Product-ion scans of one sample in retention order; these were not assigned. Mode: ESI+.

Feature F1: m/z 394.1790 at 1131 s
- LARGE: 326.123 / 309.060
- MEDIUM: 327.085 / 310.079 / 308.131
- SMALL: 377.162 / 376.169 / 338.131

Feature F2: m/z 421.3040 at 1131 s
- LARGE: 403.301
- MEDIUM: 404.311 / 394.170 / 393.229 / 379.274 / 376.206 / 365.248 / 351.167 / 339.239 / 335.218 / 325.195 / 297.196 / 291.096 / 281.107 / 267.201 / 259.140 / 253.165 / 239.135
- SMALL: 361.336 / 347.290 / 337.166 / 321.151 / 319.230 / 311.254 / 305.028 / 295.230 / 293.174 / 279.252 / 255.232 / 237.115 / 227.225 / 211.204 / 199.130 / 173.065 / 171.030 / 157.117

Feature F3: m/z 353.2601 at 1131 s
- LARGE: 335.253 / 267.174 / 213.168
- MEDIUM: 297.156 / 293.329 / 265.227 / 255.096 / 253.226 / 251.116 / 225.133 / 211.238 / 199.141 / 158.992 / 156.966 / 141.082
- SMALL: 324.131 / 310.199 / 309.313 / 290.299 / 283.248 / 281.082 / 275.044 / 273.010 / 267.791 / 259.199 / 257.124 / 233.132 / 226.143 / 223.176 / 197.243 / 155.072 / 146.043 / 135.142 / 127.035 / 120.062 / 108.991

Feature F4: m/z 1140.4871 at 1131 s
- LARGE: 1027.364 / 601.245 / 488.247
- MEDIUM: 1122.456 / 1028.467 / 971.311 / 970.442 / 858.268 / 857.321 / 729.312 / 672.215 / 602.214 / 573.294 / 541.300 / 540.195 / 470.196 / 469.263 / 412.106
- SMALL: 1123.620 / 1121.363 / 1113.484 / 1026.418 / 969.521 / 953.486 / 842.346 / 829.616 / 712.220 / 711.359 / 701.220 / 574.351 / 500.192 / 489.188 / 460.183 / 404.328 / 358.164 / 347.077

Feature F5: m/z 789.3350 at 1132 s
- LARGE: 601.285
- MEDIUM: 602.249 / 573.371
- SMALL: 771.285 / 584.109 / 574.277 / 556.139 / 488.227 / 431.169 / 318.172

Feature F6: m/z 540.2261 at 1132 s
- LARGE: 469.164
- MEDIUM: 470.211 / 412.139
- SMALL: 413.135 / 298.757

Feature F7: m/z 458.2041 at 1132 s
- LARGE: 232.187
- MEDIUM: 441.254 / 183.142
- SMALL: 440.310 / 416.270 / 414.190 / 398.133 / 396.216 / 373.140 / 329.078 / 326.050 / 295.194 / 251.223 / 244.169 / 233.123 / 156.148

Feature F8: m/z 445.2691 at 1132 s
- LARGE: 427.317 / 409.284
- MEDIUM: 428.258 / 417.272 / 410.281 / 397.325 / 392.232 / 391.296 / 383.221 / 315.200 / 297.186 / 283.235 / 245.010 / 239.198
- SMALL: 400.230 / 382.286 / 381.272 / 373.268 / 363.363 / 329.180 / 323.194 / 321.290 / 317.216 / 311.128 / 305.155 / 303.248 / 295.147 / 281.174 / 265.136 / 263.184 / 255.200 / 241.125 / 215.137 / 201.143 / 187.035 / 145.162

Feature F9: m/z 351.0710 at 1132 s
- LARGE: 333.080
- MEDIUM: 334.005 / 323.223 / 322.197 / 307.221 / 238.167 / 234.972
- SMALL: 334.799 / 320.244 / 318.895 / 304.982 / 289.035 / 288.073 / 278.947 / 277.169 / 154.041

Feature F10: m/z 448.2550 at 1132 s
- LARGE: 430.277 / 429.258
- MEDIUM: 420.310 / 419.358 / 411.289 / 402.727 / 357.895
- SMALL: 439.156 / 432.004 / 431.226 / 421.264 / 412.214 / 405.318 / 403.674 / 401.346 / 393.256 / 387.302 / 386.172 / 375.112 / 361.085 / 345.255 / 340.090 / 335.080 / 332.392 / 331.139 / 319.296 / 307.114 / 299.198 / 294.061 / 291.307 / 279.327 / 271.053 / 230.980 / 201.069 / 184.126 / 183.212

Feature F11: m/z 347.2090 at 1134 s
- LARGE: 291.178
- MEDIUM: 329.274 / 292.219 / 209.152
- SMALL: 330.161 / 195.109 / 179.175

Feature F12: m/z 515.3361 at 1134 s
- LARGE: 497.326
- MEDIUM: 498.344 / 496.156 / 361.255 / 344.217 / 343.242 / 329.212
- SMALL: 499.292 / 488.166 / 487.304 / 480.153 / 479.244 / 472.330 / 470.230 / 468.245 / 461.247 / 431.289 / 402.264 / 398.165 / 362.110 / 353.214 / 351.170 / 348.022 / 347.219 / 332.328 / 330.238 / 277.921 / 277.237 / 261.266 / 233.125 / 201.178 / 194.101

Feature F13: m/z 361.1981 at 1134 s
- LARGE: 209.037
- MEDIUM: 277.094 / 219.057 / 195.080 / 194.210
- SMALL: 358.148 / 352.832 / 344.876 / 343.195 / 279.114 / 210.010 / 189.225 / 175.039

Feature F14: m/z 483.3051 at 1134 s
- LARGE: 291.141 / 233.150 / 175.122
- MEDIUM: 465.183 / 464.183 / 436.146 / 425.263 / 407.343 / 367.331 / 349.044 / 309.273 / 251.110
- SMALL: 466.127 / 456.142 / 454.917 / 454.045 / 448.236 / 439.166 / 438.263 / 437.343 / 428.082 / 426.242 / 411.153 / 370.068 / 369.109 / 368.105 / 366.227 / 353.104 / 350.279 / 307.030 / 290.048 / 286.200 / 275.288 / 231.158 / 159.099 / 156.992

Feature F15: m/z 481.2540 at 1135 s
- LARGE: 463.219
- MEDIUM: 464.252 / 462.278 / 454.156 / 453.212 / 452.215 / 445.385 / 438.156 / 436.135 / 435.121 / 434.163
- SMALL: 424.352 / 421.206 / 418.287 / 409.260 / 407.125 / 406.222 / 402.351 / 391.947 / 383.317 / 382.239 / 381.052 / 379.283 / 378.079 / 367.685 / 365.433 / 364.189 / 353.251 / 352.198 / 345.105 / 338.257 / 324.327 / 289.280 / 279.277 / 266.042 / 201.055

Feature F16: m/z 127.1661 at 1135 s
- LARGE: 99.080
- MEDIUM: 82.048 / 71.009 / 70.005
- SMALL: 100.079 / 83.034

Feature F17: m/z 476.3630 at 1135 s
- LARGE: 458.326
- MEDIUM: 459.263 / 440.346 / 422.276
- SMALL: 457.257 / 441.353 / 433.112 / 431.090 / 423.143 / 390.289 / 378.318 / 372.248

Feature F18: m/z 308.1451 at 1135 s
- LARGE: 280.197
- MEDIUM: 291.104 / 281.195
- SMALL: 291.947

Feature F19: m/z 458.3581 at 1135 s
- LARGE: 440.383
- MEDIUM: 441.338 / 422.403
- SMALL: 439.254 / 423.487 / 404.307 / 398.344 / 380.098 / 372.339 / 371.221 / 354.276 / 342.260 / 341.298 / 334.231 / 321.006 / 292.244 / 288.158 / 232.092

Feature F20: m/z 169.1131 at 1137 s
- LARGE: 150.997
- MEDIUM: 154.076 / 151.958 / 141.049 / 137.064 / 110.891
- SMALL: 152.825 / 70.001

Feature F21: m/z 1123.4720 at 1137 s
- LARGE: 1010.401 / 953.364 / 601.334
- MEDIUM: 1105.498 / 1011.322 / 954.383 / 841.304 / 840.346 / 812.271 / 602.266 / 573.334 / 523.373 / 488.222 / 452.202
- SMALL: 1106.437 / 1096.398 / 1095.342 / 1012.031 / 992.383 / 983.414 / 982.518 / 952.389 / 842.333 / 839.727 / 729.363 / 711.516 / 694.318 / 693.248 / 672.260 / 616.138 / 574.354 / 559.247 / 524.315 / 489.378 / 460.368 / 395.397

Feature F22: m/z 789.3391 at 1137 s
- LARGE: 601.293
- MEDIUM: 602.335 / 574.337 / 573.291
- SMALL: 584.271 / 489.016 / 488.224 / 431.171 / 318.131

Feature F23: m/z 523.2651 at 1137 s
- LARGE: 452.211
- MEDIUM: 495.230 / 453.176
- SMALL: 505.156 / 496.411 / 494.424 / 478.283 / 407.066 / 395.181

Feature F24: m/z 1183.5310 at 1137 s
- LARGE: 1166.605 / 1165.555
- MEDIUM: 1156.477 / 1155.552 / 1070.370 / 1052.445 / 1013.411 / 995.471 / 883.512 / 882.441 / 769.354
- SMALL: 1167.650 / 1157.976 / 1148.579 / 1147.484 / 1138.535 / 1081.671 / 1071.388 / 1054.443 / 1053.415 / 1014.473 / 996.503 / 957.417 / 900.471 / 855.293 / 771.405 / 770.321 / 753.418 / 735.599 / 712.326 / 695.333 / 601.246 / 583.295 / 573.368 / 520.245 / 431.139

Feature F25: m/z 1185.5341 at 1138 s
- LARGE: 1166.552
- MEDIUM: 1167.556 / 1156.518 / 1053.473 / 996.383 / 883.553
- SMALL: 1168.825 / 1157.538 / 1138.453 / 1071.411 / 1055.472 / 1054.435 / 1038.481 / 1037.454 / 1016.444 / 1014.437 / 997.343 / 995.264 / 902.294 / 901.435 / 885.622 / 884.362 / 849.409 / 772.286 / 771.342 / 770.235 / 769.366 / 754.547 / 753.125 / 743.300 / 742.279 / 685.198 / 679.559 / 602.704 / 584.527 / 575.140

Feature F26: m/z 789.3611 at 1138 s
- LARGE: 601.249
- MEDIUM: 602.224 / 573.294
- SMALL: 715.165 / 619.190 / 603.175 / 574.281 / 556.210 / 554.611 / 489.400 / 431.284 / 318.165

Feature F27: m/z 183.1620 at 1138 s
- LARGE: 155.142 / 138.155
- MEDIUM: 127.071
- SMALL: 178.938 / 178.001 / 156.157 / 139.103 / 86.065 / 70.034

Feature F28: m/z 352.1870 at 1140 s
- LARGE: 267.076 / 266.088
- MEDIUM: 285.091 / 284.116 / 268.054
- SMALL: 334.146 / 322.199 / 296.096 / 286.122 / 239.050

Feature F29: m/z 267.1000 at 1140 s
- LARGE: 239.065
- MEDIUM: 257.055 / 240.067 / 210.060
- SMALL: 258.130 / 238.063 / 237.110 / 227.046 / 211.077 / 195.098 / 169.071

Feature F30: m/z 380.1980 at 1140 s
- LARGE: 334.184
- MEDIUM: 352.194 / 335.172
- SMALL: 380.200 / 363.275 / 362.179 / 361.268 / 353.196 / 351.256 / 336.232

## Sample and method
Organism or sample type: Trichophyton erinacei
MS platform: Orbitrap Fusion
Material: culture broth extract
Medium: Sabouraud dextrose broth
Extract: HP-20 resin, acetone eluate
Strain: IMI 101051
Title: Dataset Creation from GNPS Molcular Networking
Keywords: Hedgehog, Trichophyton, Benzylpenicillin
Accession: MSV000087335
